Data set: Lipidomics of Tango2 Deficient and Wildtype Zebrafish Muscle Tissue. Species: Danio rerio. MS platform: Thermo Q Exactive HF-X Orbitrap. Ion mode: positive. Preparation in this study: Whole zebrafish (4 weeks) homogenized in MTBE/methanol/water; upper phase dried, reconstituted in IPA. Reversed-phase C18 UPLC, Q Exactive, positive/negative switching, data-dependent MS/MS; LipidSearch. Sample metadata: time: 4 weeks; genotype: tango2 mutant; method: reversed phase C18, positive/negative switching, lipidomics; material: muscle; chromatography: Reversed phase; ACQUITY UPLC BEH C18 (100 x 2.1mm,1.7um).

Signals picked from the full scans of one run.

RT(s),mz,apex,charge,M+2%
840,509.457,1.3e7,-,-
840,531.441,1.2e7,1,-
840,1277.355,8.0e6,1,84
840,885.679,7.9e6,-,-
840,787.680,6.0e6,-,-
840,846.734,4.8e6,-,-
840,809.662,4.7e6,1,-
840,259.206,3.8e6,-,-
840,294.160,2.6e6,-,-
841,671.504,1.1e7,1,-
841,567.441,1.1e7,1,-
841,1276.358,5.7e6,-,-
841,1797.487,5.1e6,-,-
841,1497.978,3.5e6,-,-
841,607.473,3.4e6,-,-
841,1047.818,3.3e6,-,-
841,243.288,3.3e6,-,-
842,1142.369,2.5e7,1,110
842,938.781,1.5e7,1,-
842,911.712,1.2e7,1,-
842,927.684,5.9e6,-,-
842,1475.994,5.7e6,1,-
842,848.724,5.0e6,-,-
842,963.907,4.9e6,-,-
842,1499.995,4.6e6,1,65
842,1572.427,2.9e6,-,-
842,682.653,2.5e6,-,-
844,583.472,4.7e7,1,-
844,861.694,4.3e7,1,-
844,915.743,2.6e7,-,-
844,903.686,2.4e7,1,29
844,813.698,2.2e7,-,-
844,877.672,1.5e7,1,19
844,493.425,9.6e6,-,-
844,1250.139,7.9e6,1,-
844,676.538,3.7e6,-,-
844,1474.985,3.6e6,-,-
844,1734.466,3.5e6,-,-
844,786.601,3.2e6,-,-
844,756.555,2.8e6,-,-
844,240.232,2.8e6,-,-
845,766.692,2.9e7,1,14
845,835.678,1.9e7,1,-
845,637.519,1.7e7,1,-
845,740.677,1.4e7,1,-
845,937.724,1.3e7,1,-
845,912.766,1.3e7,1,21
845,833.737,9.6e6,-,-
845,1449.978,8.2e6,1,-
845,467.410,6.9e6,-,-
845,953.701,5.3e6,-,-
845,761.589,5.1e6,-,-
845,987.741,4.4e6,-,-
845,966.758,4.2e6,-,-
845,647.645,3.3e6,-,-
845,565.566,2.3e6,-,-
847,521.457,3.8e7,1,-
847,593.457,3.8e7,1,-
847,613.519,2.8e7,1,-
847,891.741,2.8e7,-,-
847,941.701,2.7e7,1,22
847,976.798,1.3e7,1,-
847,913.727,1.2e7,-,-
847,609.488,1.0e7,-,-
847,964.797,5.5e6,1,-
847,1008.804,5.4e6,-,-
847,991.716,5.4e6,-,-
847,1573.432,5.2e6,-,-
847,965.755,4.2e6,-,-
847,1025.831,3.9e6,-,-
847,788.617,3.8e6,-,-
847,619.530,3.3e6,-,-
847,784.584,3.1e6,-,-
847,285.221,3.0e6,-,-
847,678.553,2.9e6,-,-
847,502.311,2.7e6,-,-
847,930.707,2.7e6,-,-
847,639.498,2.5e6,-,-
848,958.787,4.7e7,1,-
848,519.441,3.0e7,1,-
848,495.441,2.4e7,1,-
848,819.791,2.1e7,1,-
848,953.756,1.9e7,1,-
848,551.503,1.6e7,1,-
848,975.741,1.2e7,1,-
848,1722.464,6.9e6,-,-
848,697.520,6.5e6,-,-
848,797.664,5.6e6,1,-
848,1798.487,4.5e6,1,-
848,1575.433,4.3e6,1,-
848,1646.446,3.8e6,-,-
848,863.651,3.5e6,-,-
849,563.551,1.2e7,-,-
849,1048.834,4.9e6,-,-
849,1710.448,4.2e6,-,-
849,1001.755,3.9e6,-,-
849,1452.998,3.4e6,-,-
849,591.527,2.7e6,-,-
850,891.685,3.3e7,-,-
850,1135.058,1.3e7,1,38
